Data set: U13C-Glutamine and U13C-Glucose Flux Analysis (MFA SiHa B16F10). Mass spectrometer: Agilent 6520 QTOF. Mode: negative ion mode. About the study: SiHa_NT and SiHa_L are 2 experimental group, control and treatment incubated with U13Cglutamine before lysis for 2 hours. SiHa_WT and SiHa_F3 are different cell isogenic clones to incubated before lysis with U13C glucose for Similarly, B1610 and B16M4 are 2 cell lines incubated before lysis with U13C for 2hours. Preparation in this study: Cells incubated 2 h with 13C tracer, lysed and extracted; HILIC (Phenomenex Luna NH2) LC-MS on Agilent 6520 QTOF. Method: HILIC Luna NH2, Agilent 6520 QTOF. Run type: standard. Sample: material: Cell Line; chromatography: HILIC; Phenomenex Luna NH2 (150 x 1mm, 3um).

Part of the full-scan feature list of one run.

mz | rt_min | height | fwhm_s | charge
291.099 | 0.33 | 2.5e3 | 18 | -
285.048 | 0.65 | 4.6e3 | 103 | -
286.913 | 0.70 | 2.9e3 | 33 | -
291.102 | 0.92 | 2.7e3 | 76 | -
286.913 | 0.93 | 2.9e3 | 79 | -
174.060 | 1.15 | 2.4e3 | 40 | -
248.973 | 1.42 | 3.0e3 | 70 | -
291.107 | 1.83 | 3.1e3 | 17 | -
318.151 | 1.85 | 3.0e3 | 33 | -
192.072 | 1.87 | 2.5e3 | 12 | -
325.025 | 1.88 | 5.0e3 | 22 | -
345.092 | 1.88 | 4.3e3 | 21 | -
334.147 | 1.92 | 3.3e3 | 25 | -
232.928 | 1.93 | 8.8e3 | 24 | -
253.024 | 1.93 | 6.0e3 | 23 | -
285.051 | 1.93 | 4.0e3 | 25 | -
249.042 | 1.93 | 3.3e3 | 11 | -
361.191 | 1.93 | 2.9e3 | 32 | -
312.992 | 1.93 | 2.5e3 | 21 | -
277.121 | 1.98 | 2.4e3 | 14 | -
192.073 | 2.00 | 2.8e3 | 24 | -
274.057 | 2.02 | 2.6e3 | 22 | -
174.061 | 2.03 | 3.3e3 | 44 | -
304.068 | 2.03 | 2.4e3 | 32 | 1
263.010 | 2.07 | 2.5e3 | 28 | -
432.264 | 2.17 | 2.9e3 | 27 | -
416.270 | 2.22 | 2.4e3 | 36 | -
585.342 | 2.28 | 2.5e3 | 29 | -
336.328 | 2.35 | 2.4e4 | 17 | 1
157.124 | 2.35 | 3.2e3 | 25 | -
242.177 | 2.37 | 3.3e3 | 22 | -
366.336 | 2.37 | 3.0e3 | 9 | -
405.303 | 2.38 | 4.0e3 | 23 | -
426.359 | 2.42 | 5.4e3 | 16 | 1
389.306 | 2.42 | 3.2e3 | 21 | 1
701.589 | 2.43 | 1.7e4 | 18 | 1
617.481 | 2.45 | 3.8e3 | 13 | 1
533.386 | 2.45 | 2.8e3 | 9 | -
688.578 | 2.45 | 2.8e3 | 16 | 1
473.384 | 2.45 | 2.5e3 | 13 | 1
599.232 | 2.47 | 7.9e3 | 18 | 1
551.344 | 2.47 | 7.4e3 | 12 | 1
715.594 | 2.47 | 3.5e3 | 15 | 1
359.117 | 2.47 | 2.8e3 | 17 | -
479.176 | 2.47 | 2.8e3 | 21 | 1
366.338 | 2.47 | 2.7e3 | 24 | -
806.989 | 2.47 | 2.6e3 | 40 | -
154.948 | 2.48 | 4.6e4 | 9 | -
641.572 | 2.48 | 4.0e4 | 13 | 1
239.060 | 2.48 | 2.1e4 | 11 | 1
165.041 | 2.48 | 1.3e4 | 11 | 1
186.974 | 2.48 | 1.3e4 | 8 | -
136.937 | 2.48 | 1.2e4 | 9 | 1
173.958 | 2.48 | 7.5e3 | 9 | -
174.956 | 2.48 | 5.2e3 | 11 | -
168.964 | 2.48 | 4.7e3 | 11 | -
224.028 | 2.48 | 3.7e3 | 8 | -
156.946 | 2.48 | 3.4e3 | 9 | -
345.283 | 2.48 | 3.2e3 | 20 | 1
149.010 | 2.48 | 3.1e3 | 11 | -
196.995 | 2.48 | 3.0e3 | 9 | -
329.288 | 2.48 | 2.9e3 | 19 | -
123.013 | 2.48 | 2.9e3 | 22 | -
793.309 | 2.48 | 2.4e3 | 21 | 1
223.029 | 2.50 | 1.6e4 | 12 | -
253.022 | 2.50 | 5.6e3 | 9 | 1
297.047 | 2.50 | 5.3e3 | 12 | 1
91.023 | 2.50 | 2.9e3 | 11 | -
225.026 | 2.50 | 2.8e3 | 6 | -
645.538 | 2.50 | 2.7e3 | 10 | 1
955.970 | 2.52 | 2.6e4 | 15 | 1
966.000 | 2.52 | 2.6e4 | 51 | 1
996.010 | 2.52 | 2.1e4 | 16 | 1
313.078 | 2.52 | 1.7e4 | 11 | 1
330.998 | 2.52 | 5.5e3 | 6 | 1
687.577 | 2.52 | 5.1e3 | 16 | -
999.920 | 2.52 | 3.8e3 | 46 | 1
705.991 | 2.52 | 3.3e3 | 64 | 1
306.907 | 2.52 | 3.2e3 | 6 | -
422.994 | 2.52 | 2.8e3 | 7 | -
292.891 | 2.53 | 5.2e4 | 7 | 1
370.868 | 2.53 | 2.7e4 | 7 | 1
405.156 | 2.53 | 2.6e4 | 14 | 1
232.925 | 2.53 | 2.4e4 | 8 | -
352.858 | 2.53 | 2.2e4 | 7 | 1
310.902 | 2.53 | 2.1e4 | 7 | -
211.080 | 2.53 | 1.9e4 | 8 | 1
390.965 | 2.53 | 1.2e4 | 6 | 1
312.987 | 2.53 | 1.1e4 | 6 | 1
93.036 | 2.53 | 9.9e3 | 9 | 1
430.835 | 2.53 | 8.8e3 | 6 | 1
412.824 | 2.53 | 8.5e3 | 6 | 1
274.881 | 2.53 | 7.0e3 | 7 | -
490.802 | 2.53 | 6.6e3 | 6 | -
345.016 | 2.53 | 6.3e3 | 6 | -
404.979 | 2.53 | 5.9e3 | 7 | 1
311.902 | 2.53 | 5.1e3 | 7 | -
427.001 | 2.53 | 4.8e3 | 5 | 1
450.932 | 2.53 | 4.7e3 | 6 | 1
377.273 | 2.53 | 4.3e3 | 7 | 1
